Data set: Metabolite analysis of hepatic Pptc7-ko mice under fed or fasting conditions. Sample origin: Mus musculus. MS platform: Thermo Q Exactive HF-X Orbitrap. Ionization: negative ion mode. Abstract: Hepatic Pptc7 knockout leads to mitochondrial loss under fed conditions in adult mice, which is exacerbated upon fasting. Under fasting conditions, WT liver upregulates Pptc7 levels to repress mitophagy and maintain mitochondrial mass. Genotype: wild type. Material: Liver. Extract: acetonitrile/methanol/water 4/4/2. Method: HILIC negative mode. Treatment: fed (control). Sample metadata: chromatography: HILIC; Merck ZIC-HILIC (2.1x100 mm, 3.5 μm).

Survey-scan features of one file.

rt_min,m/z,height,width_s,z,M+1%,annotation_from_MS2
11.19,326.9064,6.1e6,4,1,18,
11.19,264.9338,5.7e6,3,-,-,
11.19,420.8886,4.4e6,3,1,19,
11.20,188.9619,1.8e8,4,1,1,
11.20,342.9111,2.8e7,3,1,10,
11.20,288.8878,1.0e7,4,-,-,
11.21,579.0273,5.7e7,3,1,18,Uridine 5'-diphosphoglucuronic acid; C15H22N2O18P2 [M-H]-
11.21,289.0098,3.3e7,4,1,5,
11.21,402.9946,9.7e6,4,1,11,
11.21,300.0007,7.4e6,4,2,22,
11.21,289.5115,5.4e6,4,2,29,
11.22,225.0071,6.6e6,3,1,7,
11.23,426.0222,7.9e7,4,1,10,
11.23,503.9995,1.6e7,3,1,16,
11.23,195.9052,4.8e6,8,-,-,
11.23,448.0039,4.4e6,4,1,9,
11.24,187.1081,6.6e6,4,1,8,
11.25,88.9870,6.7e6,7,-,-,
11.26,425.0171,9.9e6,3,-,-,
11.26,220.1185,5.6e6,5,1,10,
11.27,347.0397,4.7e7,4,1,10,
11.29,519.0532,4.5e6,3,1,15,
11.30,171.0056,5.9e8,4,1,3,
11.30,343.0199,1.2e8,4,1,7,
11.30,402.9867,6.8e7,4,1,10,
11.30,78.9580,4.1e7,5,-,-,
11.30,366.9654,2.3e7,3,1,9,
11.30,384.9762,1.5e7,4,1,10,
11.30,444.9428,1.4e7,3,1,15,
11.30,426.9321,1.3e7,3,1,14,
11.30,348.9087,7.4e6,5,1,18,
11.30,253.0092,4.8e6,4,-,-,
11.30,365.0017,4.5e6,3,-,-,
11.31,248.9835,1.9e8,6,-,-,
11.31,212.9621,5.1e7,6,1,2,
11.31,270.9316,2.0e7,6,-,-,
11.31,230.9728,1.1e7,6,-,-,
11.31,249.9831,7.9e6,6,-,-,
11.31,250.9802,6.2e6,6,-,-,
11.31,96.9686,5.1e6,7,-,-,
11.32,326.9609,3.4e7,6,1,9,
11.33,194.9052,2.4e7,4,-,-,
11.33,146.0450,8.2e6,7,1,5,
11.33,406.0016,8.1e6,3,1,22,
11.33,344.9714,5.8e6,3,1,11,
11.33,88.9870,5.1e6,3,-,-,
11.34,191.0191,3.0e7,5,1,7,Citric acid; C6H8O7 [M-H]-
11.34,229.0115,2.9e7,4,1,6,
11.34,306.9890,7.9e6,3,1,6,
11.34,604.0700,5.6e6,3,1,19,
11.34,134.0166,5.3e6,5,-,-,
11.35,214.0481,7.2e7,4,1,6,
11.35,88.0394,7.1e6,40,-,-,
11.35,116.9275,4.9e6,17,-,-,
11.42,313.9309,1.6e7,13,-,-,
11.42,292.8914,8.0e6,14,-,-,
11.42,370.8685,7.4e6,13,1,23,
11.42,146.9650,5.6e6,11,-,-,
11.43,232.9243,2.4e7,17,-,-,
11.44,235.9532,2.0e7,14,-,-,
11.44,310.9019,1.1e7,14,-,-,
11.44,208.9340,9.3e6,14,-,-,
11.44,217.0025,4.5e6,18,1,9,
11.46,505.9883,5.2e6,6,-,-,
11.48,94.9796,1.2e7,59,-,-,
11.49,445.0530,1.3e7,4,1,11,Cdp-ethanolamine; C11H20N4O11P2 [M-H]-
11.56,289.0329,4.8e7,4,1,8,C7H14O10P-
11.57,367.0100,1.0e7,4,1,11,
11.58,322.0443,1.1e7,4,1,10,
11.59,191.0190,3.1e7,13,-,-,Citric acid; C6H8O7 [M-H]-
11.59,166.9742,3.0e7,2,1,3,
11.59,422.0874,2.3e7,4,1,15,
11.59,244.9521,1.9e7,2,-,-,
11.59,440.0278,1.2e7,4,1,12,
11.59,535.0843,6.3e6,5,2,40,
11.59,154.9743,4.7e6,2,-,-,
11.60,362.0506,6.1e7,4,1,10,
11.62,275.1248,1.8e7,5,1,14,
11.63,96.9686,2.0e8,7,1,0,
11.63,78.9580,6.6e7,9,-,-,
11.63,194.9458,3.2e7,5,-,-,
11.63,176.9352,1.1e7,5,-,-,
11.63,178.9719,7.4e6,10,1,3,
11.63,216.9279,5.1e6,5,-,-,
11.66,254.9131,2.0e7,8,-,-,
11.67,174.9462,1.4e8,11,1,0,
11.67,316.1164,4.1e7,4,1,11,
11.67,242.0796,3.2e7,4,1,7,C7H17NO6P-
11.67,314.8798,2.0e7,7,-,-,
11.67,354.0723,1.9e7,4,1,9,
11.67,374.8463,1.1e7,6,1,15,
11.67,196.8942,7.1e6,10,-,-,
11.67,432.0494,6.8e6,5,1,10,
11.67,434.8131,4.9e6,7,1,23,
11.68,175.9457,7.1e6,11,-,-,
11.68,274.8721,5.8e6,8,-,-,
11.70,253.9235,8.4e6,11,1,17,
11.71,252.9240,8.1e7,11,-,-,
11.71,234.9133,4.7e7,11,-,-,
11.71,312.8909,3.0e7,8,-,-,
11.71,330.9014,2.5e7,8,1,15,
11.71,348.9119,7.6e6,7,1,12,
11.71,254.9207,5.1e6,11,-,-,
11.71,294.8801,4.9e6,8,-,-,
11.71,235.9128,4.7e6,10,-,-,
11.71,313.8903,4.4e6,8,-,-,
11.72,390.8682,8.4e6,7,1,20,
11.72,408.8787,7.8e6,7,1,19,
11.74,194.9052,2.1e7,8,-,-,
11.74,426.8892,4.6e6,7,-,-,
11.76,336.9997,1.7e7,4,1,7,
11.76,259.0222,7.4e7,4,1,6,
11.76,230.5294,9.9e6,3,-,-,
11.76,414.9769,7.2e6,4,1,12,
11.78,310.9019,6.9e6,8,-,-,
11.78,292.8914,5.3e6,8,-,-,
11.79,235.9532,1.2e7,4,-,-,
11.79,313.9307,6.4e6,4,-,-,
11.81,333.0283,6.6e6,4,2,24,
11.83,305.0686,1.0e8,3,2,25,
11.83,611.1449,6.5e7,5,1,24,
11.83,172.9571,5.8e7,12,-,-,
11.83,306.0659,8.4e6,3,2,23,
11.83,154.9465,7.6e6,12,-,-,
11.83,173.9567,5.9e6,12,1,13,
11.83,174.9534,4.4e6,8,-,-,
11.84,649.1008,1.4e7,3,1,24,
11.84,232.9786,1.0e7,10,-,-,
11.86,324.0464,9.5e6,4,2,23,
11.86,146.9650,5.3e6,4,-,-,
11.88,162.9389,6.9e6,4,-,-,
11.94,154.0615,7.0e6,10,1,6,C6H9N3O2 [M-H]-
11.96,156.8622,8.1e6,8,1,4,
11.96,159.9643,5.9e6,9,1,3,
11.97,142.9743,6.0e6,11,-,-,
11.99,156.9900,6.3e8,12,1,4,
11.99,352.9447,5.0e7,7,1,9,
11.99,450.9218,2.9e7,6,1,12,
11.99,548.8988,1.0e7,6,1,12,
12.00,254.9676,2.9e7,9,-,-,
12.03,434.9476,8.8e6,9,-,-,
12.04,336.9708,1.3e7,10,1,9,
12.11,238.9936,1.5e7,12,1,8,
12.11,418.9739,5.7e6,10,1,10,
12.13,320.9968,1.6e7,9,-,-,
12.16,143.9904,8.8e6,10,-,-,
12.17,141.0160,7.5e8,11,1,4,
12.17,402.9998,1.1e7,8,1,12,
12.17,485.0029,4.7e6,7,1,14,
12.18,127.0003,6.5e6,11,1,4,
12.19,223.0195,7.1e7,8,1,7,
12.19,305.0230,4.7e7,7,1,9,
12.19,387.0261,2.4e7,6,1,10,
12.19,469.0289,8.1e6,5,1,15,
12.20,140.9074,8.5e6,8,-,-,
12.20,124.0006,7.4e6,11,1,5,
12.30,146.9650,6.1e7,71,-,-,
12.89,140.0109,1.8e7,4,-,-,
12.89,78.9580,4.4e6,5,-,-,
14.24,242.0795,3.4e7,7,1,7,C7H17NO6P-
14.24,168.0423,2.4e7,7,1,4,C4H11NO4P-
14.24,235.9532,2.1e7,534,-,-,
15.96,286.9118,5.3e6,461,-,-,
16.00,154.9466,1.4e7,535,-,-,
16.04,313.9308,2.3e7,530,-,-,
16.04,293.8908,6.1e6,461,-,-,
16.17,370.8686,3.2e7,430,-,-,
16.17,391.9081,9.4e6,498,-,-,
16.32,430.8352,1.1e7,345,-,-,
16.79,233.9238,1.3e7,499,-,-,
16.79,311.9014,9.7e6,417,-,-,
17.09,232.9243,8.5e7,500,-,-,
17.09,310.9019,4.7e7,467,-,-,
17.09,292.8914,3.1e7,488,-,-,
17.09,232.9786,2.5e7,518,-,-,
17.09,292.9457,1.4e7,493,-,-,
17.09,371.8680,8.2e6,355,-,-,
17.10,208.9340,1.1e7,489,-,-,
17.12,173.9566,1.4e7,530,-,-,
17.12,156.9976,6.2e6,536,-,-,
17.22,508.8125,7.0e6,342,-,-,
17.23,172.9571,1.3e8,531,-,-,
17.23,234.9212,8.7e6,501,-,-,
17.29,145.0973,3.2e7,7,1,6,
17.29,174.9538,9.4e6,533,-,-,
17.32,131.0816,7.3e6,8,1,6,
17.48,312.8984,6.8e6,413,-,-,
17.79,155.0008,1.6e8,551,-,-,
17.99,372.8648,5.8e6,354,-,-,
19.01,156.0004,8.6e6,540,-,-,
20.12,94.9796,2.4e7,534,-,-,
22.12,172.9571,5.2e7,56,-,-,
22.13,310.9019,1.9e8,21,-,-,
22.13,370.8686,5.6e7,16,1,25,
22.13,311.9014,3.8e7,21,-,-,
22.13,294.8879,2.0e7,21,-,-,
22.13,430.8352,1.0e7,13,1,28,
22.13,293.9450,7.7e6,27,1,11,
22.13,572.8052,5.7e6,21,1,38,
22.13,512.8383,5.3e6,29,-,-,
22.13,294.9420,5.3e6,25,-,-,
22.14,232.9243,2.8e8,27,-,-,
22.14,292.8914,1.5e8,21,-,-,
22.14,292.9456,5.2e7,27,-,-,
22.14,233.9238,4.1e7,27,1,13,
22.14,234.9213,3.0e7,26,-,-,
22.14,293.8909,3.0e7,21,-,-,
22.14,312.8984,2.7e7,20,-,-,
22.14,154.9465,9.1e6,56,-,-,
22.14,352.8576,6.2e6,20,1,29,
22.14,173.9567,5.3e6,45,-,-,
22.15,274.8797,4.6e6,20,-,-,
22.20,112.9846,7.0e6,67,1,3,
22.22,283.2641,1.7e7,50,1,19,
22.22,434.8610,1.6e7,48,1,28,
22.22,494.8278,5.8e6,32,1,32,
22.24,255.2327,2.6e7,71,1,17,
22.24,275.9301,4.9e6,24,1,19,
22.33,82.9531,1.0e7,55,-,-,
22.59,374.8942,7.1e6,57,1,22,
22.72,116.9275,4.5e6,21,-,-,
22.91,146.9650,6.5e7,115,1,0,
22.91,314.9276,1.0e7,58,-,-,
22.99,143.9905,7.5e6,43,-,-,
